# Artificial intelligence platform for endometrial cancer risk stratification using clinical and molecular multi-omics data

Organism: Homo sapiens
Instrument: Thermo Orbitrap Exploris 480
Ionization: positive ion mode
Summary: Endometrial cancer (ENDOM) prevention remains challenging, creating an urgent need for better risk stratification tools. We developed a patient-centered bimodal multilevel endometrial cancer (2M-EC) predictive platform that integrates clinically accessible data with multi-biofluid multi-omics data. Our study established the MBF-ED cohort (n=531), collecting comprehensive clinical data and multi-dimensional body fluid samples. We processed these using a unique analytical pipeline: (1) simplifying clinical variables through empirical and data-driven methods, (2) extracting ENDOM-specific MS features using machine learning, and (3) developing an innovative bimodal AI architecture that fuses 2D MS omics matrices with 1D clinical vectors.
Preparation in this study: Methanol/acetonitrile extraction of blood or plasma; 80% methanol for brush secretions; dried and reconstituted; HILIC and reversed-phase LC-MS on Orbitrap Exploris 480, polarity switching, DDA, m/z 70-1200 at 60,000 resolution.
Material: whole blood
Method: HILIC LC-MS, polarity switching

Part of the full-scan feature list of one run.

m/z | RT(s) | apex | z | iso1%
768.594 | 357 | 5.3e5 | - | -
648.653 | 358 | 2.6e6 | 1 | 32
886.539 | 358 | 1.1e6 | - | -
984.517 | 358 | 8.2e5 | - | -
982.520 | 358 | 7.0e5 | - | -
229.947 | 358 | 6.7e5 | - | -
652.650 | 358 | 5.1e5 | - | -
566.708 | 359 | 3.7e6 | - | -
746.630 | 359 | 2.8e6 | - | -
748.629 | 359 | 2.6e6 | 1 | 17
325.926 | 359 | 1.2e6 | - | -
704.620 | 359 | 1.1e6 | - | -
802.597 | 359 | 9.4e5 | - | -
796.618 | 359 | 8.9e5 | - | -
884.543 | 359 | 8.1e5 | 1 | 56
998.550 | 359 | 7.0e5 | - | -
816.584 | 359 | 6.7e5 | - | -
865.573 | 359 | 5.8e5 | - | -
866.570 | 359 | 5.7e5 | 1 | 61
332.817 | 359 | 1.7e6 | - | -
698.640 | 359 | 9.9e5 | - | -
530.770 | 359 | 7.9e5 | - | -
795.619 | 359 | 6.7e5 | - | -
514.738 | 359 | 6.6e5 | - | -
179.982 | 359 | 5.9e5 | - | -
279.111 | 359 | 5.4e5 | - | -
700.635 | 359 | 5.1e5 | - | -
844.607 | 360 | 2.9e6 | 1 | 59
176.867 | 360 | 2.1e6 | - | -
176.885 | 360 | 1.9e6 | - | -
797.615 | 360 | 1.2e6 | 1 | 54
848.604 | 360 | 9.2e5 | - | -
629.684 | 360 | 9.1e5 | - | -
900.573 | 360 | 8.3e5 | - | -
570.705 | 360 | 7.4e5 | - | -
902.572 | 360 | 7.2e5 | - | -
804.596 | 360 | 7.0e5 | - | -
915.559 | 360 | 6.5e5 | - | -
697.642 | 360 | 6.3e5 | - | -
777.151 | 360 | 5.8e5 | - | -
719.606 | 360 | 5.5e5 | - | -
1000.553 | 360 | 5.3e5 | - | -
510.741 | 361 | 5.6e6 | 1 | 9
330.819 | 361 | 4.6e6 | - | -
664.685 | 361 | 2.6e6 | 1 | 12
825.639 | 361 | 1.8e6 | - | -
112.896 | 361 | 1.8e6 | - | -
826.637 | 361 | 1.7e6 | 1 | 62
218.943 | 361 | 1.2e6 | - | -
992.572 | 361 | 1.0e6 | 1 | 93
1082.492 | 361 | 8.5e5 | - | -
766.660 | 361 | 8.0e5 | - | -
726.662 | 361 | 7.7e5 | - | -
914.560 | 361 | 6.4e5 | - | -
176.861 | 361 | 5.4e5 | - | -
610.717 | 361 | 5.2e6 | 1 | 12
902.650 | 361 | 5.2e6 | 1 | 55
526.773 | 361 | 5.0e6 | 1 | 10
428.796 | 361 | 4.0e6 | - | -
722.726 | 361 | 3.9e6 | 1 | 21
762.661 | 361 | 3.6e6 | - | -
944.583 | 361 | 3.1e6 | 1 | 30
292.882 | 361 | 3.0e6 | - | -
756.682 | 361 | 2.5e6 | 1 | 76
776.650 | 361 | 2.3e6 | 1 | 55
942.585 | 361 | 2.3e6 | 1 | 66
924.615 | 361 | 2.0e6 | 1 | 49
923.616 | 361 | 2.0e6 | - | -
755.684 | 361 | 2.0e6 | - | -
784.705 | 361 | 1.8e6 | - | -
1040.561 | 361 | 1.7e6 | 1 | 67
953.637 | 361 | 1.7e6 | - | -
1140.536 | 361 | 1.6e6 | 1 | 65
727.662 | 361 | 1.5e6 | - | -
820.703 | 361 | 1.5e6 | - | -
973.605 | 361 | 1.4e6 | 1 | 53
862.638 | 361 | 1.4e6 | - | -
747.630 | 361 | 1.3e6 | - | -
728.661 | 361 | 1.3e6 | - | -
972.604 | 361 | 1.2e6 | - | -
822.703 | 361 | 1.2e6 | - | -
824.640 | 361 | 1.2e6 | - | -
1021.594 | 361 | 1.2e6 | - | -
958.616 | 361 | 1.1e6 | - | -
678.673 | 361 | 1.1e6 | - | -
726.724 | 361 | 1.0e6 | - | -
220.902 | 361 | 9.7e5 | - | -
628.748 | 361 | 9.5e5 | - | -
679.672 | 361 | 8.8e5 | - | -
571.784 | 361 | 8.5e5 | - | -
785.208 | 361 | 8.3e5 | 1 | 73
1056.594 | 361 | 8.1e5 | - | -
827.138 | 361 | 7.5e5 | 2 | 143
1018.658 | 361 | 7.2e5 | - | -
904.150 | 361 | 7.1e5 | 1 | 82
1052.613 | 361 | 6.8e5 | - | -
659.705 | 361 | 6.8e5 | - | -
512.874 | 361 | 6.8e5 | - | -
668.681 | 361 | 6.7e5 | - | -
925.116 | 361 | 6.5e5 | 2 | 155
